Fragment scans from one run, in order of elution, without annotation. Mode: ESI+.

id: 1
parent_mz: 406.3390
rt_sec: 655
peaks:
  107.093: 2566
  118.069: 1283
  135.120: 3967
  184.079: 2778
  189.172: 1449
  226.024: 2708
  228.023: 3516
  316.162: 1235
  318.869: 1235
  360.331: 10000
  362.331: 1761
  373.230: 1948
  374.239: 1259
  406.342: 2185

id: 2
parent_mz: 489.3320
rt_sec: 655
peaks:
  287.169: 1122
  295.151: 150
  303.163: 276
  345.212: 4722
  346.215: 922
  489.330: 10000

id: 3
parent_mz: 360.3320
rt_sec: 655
peaks:
  71.055: 820
  88.024: 10000
  90.024: 1003
  96.927: 1840
  105.037: 820
  116.057: 9897
  130.998: 2207
  145.017: 953
  145.092: 1371
  147.005: 820
  158.105: 1639
  175.134: 970
  245.042: 820
  247.042: 1990

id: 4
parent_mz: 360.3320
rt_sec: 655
peaks:
  59.994: 1371
  88.026: 8130
  116.056: 10000
  117.059: 1537
  130.997: 926
  145.011: 963
  147.123: 1573
  171.107: 1278
  176.986: 1315
  204.093: 1315
  211.060: 1130
  262.245: 1908
  285.139: 944
  326.994: 1278

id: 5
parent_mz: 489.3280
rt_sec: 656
peaks:
  287.170: 1365
  288.174: 159
  303.164: 207
  345.212: 5024
  346.216: 880
  489.330: 10000

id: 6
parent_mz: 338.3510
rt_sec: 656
peaks:
  69.073: 4490
  79.056: 4626
  81.073: 6421
  83.089: 10000
  91.057: 2244
  93.074: 6558
  95.089: 7676
  97.068: 4392
  97.105: 7671
  107.090: 4639
  109.104: 2827
  111.084: 2427
  121.105: 5049
  135.121: 2061

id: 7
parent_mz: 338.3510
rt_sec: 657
peaks:
  67.057: 4014
  69.074: 5879
  79.056: 6475
  81.074: 5630
  83.088: 9941
  93.074: 9854
  95.089: 10000
  97.067: 5269
  97.104: 8989
  107.088: 4102
  109.105: 4580
  111.086: 5332
  121.106: 4734
  135.123: 3816

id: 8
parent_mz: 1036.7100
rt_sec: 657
peaks:
  86.100: 4763
  199.186: 5938
  201.129: 3628
  227.182: 9248
  229.125: 2651
  328.195: 5742
  342.209: 3853
  352.257: 10000
  370.266: 9077
  441.281: 6826
  465.342: 4009
  483.354: 6577
  596.438: 3413
  685.465: 4756

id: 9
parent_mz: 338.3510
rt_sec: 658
peaks:
  69.073: 4468
  77.042: 3293
  79.058: 3301
  81.074: 6133
  83.089: 10000
  93.073: 8442
  95.090: 7705
  97.067: 2886
  97.105: 9497
  100.080: 2605
  107.090: 7236
  109.106: 3486
  121.105: 2844
  135.121: 3708

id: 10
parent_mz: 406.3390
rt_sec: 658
peaks:
  105.043: 699
  119.088: 1464
  135.118: 682
  139.037: 1548
  145.105: 898
  177.146: 2412
  193.145: 1015
  264.266: 2146
  288.095: 915
  319.666: 1248
  329.207: 882
  360.330: 10000
  361.311: 1182
  361.340: 1331

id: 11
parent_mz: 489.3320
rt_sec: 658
peaks:
  287.169: 1257
  288.172: 177
  303.163: 284
  345.213: 5117
  346.215: 829
  489.330: 10000

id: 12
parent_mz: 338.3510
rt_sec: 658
peaks:
  69.074: 7412
  79.057: 5229
  81.072: 7939
  83.089: 7173
  91.057: 3274
  93.073: 8896
  95.090: 7939
  97.068: 3159
  97.105: 10000
  107.089: 7500
  109.105: 5376
  111.085: 3789
  121.103: 3201
  135.122: 3972

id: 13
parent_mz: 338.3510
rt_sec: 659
peaks:
  69.074: 6475
  77.042: 3330
  79.057: 5981
  81.074: 8330
  83.088: 8848
  91.057: 3923
  93.073: 10000
  95.090: 9438
  97.068: 6289
  97.106: 9155
  107.089: 4612
  109.105: 5122
  114.092: 3286
  135.123: 3499

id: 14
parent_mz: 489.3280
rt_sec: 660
peaks:
  287.169: 1299
  303.166: 281
  345.211: 5200
  346.215: 757
  489.330: 10000

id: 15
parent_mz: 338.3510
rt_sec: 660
peaks:
  69.072: 5439
  77.043: 3655
  81.073: 8198
  83.089: 10000
  93.073: 7988
  95.091: 6655
  97.068: 4717
  97.106: 7324
  107.090: 6191
  108.094: 2329
  109.105: 6362
  111.085: 3147
  121.105: 4832
  135.120: 5747

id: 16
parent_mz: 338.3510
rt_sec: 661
peaks:
  69.074: 4949
  79.057: 5586
  81.073: 8018
  83.089: 9761
  86.064: 3596
  91.058: 4653
  93.074: 9653
  95.089: 10000
  97.069: 3271
  97.104: 8208
  107.088: 4045
  109.106: 2527
  111.084: 6470
  149.137: 2288

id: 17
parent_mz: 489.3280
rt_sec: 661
peaks:
  287.169: 1182
  288.176: 154
  303.167: 291
  345.212: 4971
  346.217: 934
  489.331: 10000

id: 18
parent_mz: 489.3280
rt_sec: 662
peaks:
  172.088: 138
  287.168: 1207
  288.169: 191
  303.163: 142
  345.213: 4497
  346.215: 748
  489.330: 10000

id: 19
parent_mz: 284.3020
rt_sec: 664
peaks:
  67.056: 1171
  69.076: 1261
  72.085: 621
  74.064: 1180
  83.089: 1837
  85.106: 693
  88.079: 10000
  102.095: 8438
  103.099: 640
  111.086: 567
  116.112: 2891
  138.958: 909
  214.223: 712
  284.302: 7725

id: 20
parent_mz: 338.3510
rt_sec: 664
peaks:
  69.072: 5288
  79.058: 3210
  81.072: 7656
  83.088: 8647
  91.059: 3672
  93.073: 10000
  95.090: 4446
  97.066: 3684
  97.104: 6255
  107.091: 4963
  109.105: 4062
  149.136: 3589
  265.029: 4324
  281.059: 3374

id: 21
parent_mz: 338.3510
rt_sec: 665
peaks:
  69.074: 5059
  79.057: 3994
  81.073: 8364
  83.089: 7539
  91.060: 4443
  93.074: 7598
  95.089: 10000
  97.070: 3379
  97.106: 6802
  100.079: 3047
  107.089: 8755
  248.990: 5991
  265.025: 3918
  281.063: 3018

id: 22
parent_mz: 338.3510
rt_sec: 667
peaks:
  69.072: 4963
  81.073: 4312
  83.088: 10000
  86.064: 4014
  91.057: 2554
  93.070: 5547
  95.087: 7646
  97.067: 3220
  97.104: 7319
  100.080: 2737
  107.089: 6328
  109.107: 2993
  121.107: 7646
  135.121: 2397

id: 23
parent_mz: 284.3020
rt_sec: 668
peaks:
  69.073: 1768
  77.042: 1368
  83.054: 1445
  83.086: 1179
  88.079: 10000
  91.057: 1350
  95.090: 2206
  97.070: 1046
  97.107: 1293
  106.092: 2377
  107.091: 1008
  138.957: 970
  262.140: 1464
  270.286: 1388

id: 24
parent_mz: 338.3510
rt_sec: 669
peaks:
  69.075: 2896
  79.056: 1886
  81.073: 10000
  83.052: 1848
  83.091: 4258
  93.073: 7124
  95.091: 8076
  97.070: 8306
  97.105: 4207
  100.080: 2915
  107.090: 2152
  111.122: 2438
  135.122: 3428
  213.160: 2152

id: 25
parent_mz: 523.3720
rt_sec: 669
peaks:
  116.057: 3057
  175.135: 2003
  207.035: 1573
  211.102: 1520
  235.153: 1469
  270.324: 2900
  295.156: 916
  298.350: 881
  321.165: 760
  352.267: 1036
  357.131: 2039
  373.308: 829
  467.346: 1899
  523.377: 10000

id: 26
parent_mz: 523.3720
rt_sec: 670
peaks:
  116.057: 2539
  174.137: 1343
  208.038: 1252
  211.099: 1118
  214.168: 1140
  219.042: 937
  227.058: 1332
  231.038: 993
  295.152: 1219
  330.143: 993
  341.168: 1072
  409.255: 1174
  467.347: 949
  523.370: 10000

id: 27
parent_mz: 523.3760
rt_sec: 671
peaks:
  85.103: 745
  116.058: 783
  125.100: 545
  174.140: 914
  207.035: 507
  231.990: 699
  240.245: 591
  270.316: 545
  295.161: 806
  298.360: 829
  324.972: 561
  329.144: 922
  352.264: 845
  523.370: 10000

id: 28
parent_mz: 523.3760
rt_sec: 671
peaks:
  75.044: 3766
  88.024: 3051
  93.072: 3376
  184.119: 3376
  210.087: 3182
  211.097: 6234
  212.103: 3376
  265.194: 3246
  283.275: 2921
  295.161: 4804
  298.350: 4091
  313.279: 10000
  329.153: 7727
  425.798: 3376

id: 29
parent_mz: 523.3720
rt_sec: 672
peaks:
  118.075: 725
  149.049: 795
  174.135: 1102
  199.149: 753
  206.169: 753
  211.097: 1674
  218.097: 920
  227.021: 1004
  255.236: 2316
  299.353: 837
  313.286: 1158
  327.970: 837
  341.156: 1353
  523.372: 10000

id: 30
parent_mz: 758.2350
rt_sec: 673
peaks:
  147.071: 2732
  149.049: 1707
  207.038: 1437
  221.090: 2195
  267.008: 850
  281.058: 10000
  282.058: 1946
  283.056: 490
  324.995: 461
  326.974: 2021
  327.970: 475
  341.025: 4485
  342.026: 1124
  415.047: 903

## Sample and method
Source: Rhizoctonia solani
MS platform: Xevo G2 Q-Tof
Preparation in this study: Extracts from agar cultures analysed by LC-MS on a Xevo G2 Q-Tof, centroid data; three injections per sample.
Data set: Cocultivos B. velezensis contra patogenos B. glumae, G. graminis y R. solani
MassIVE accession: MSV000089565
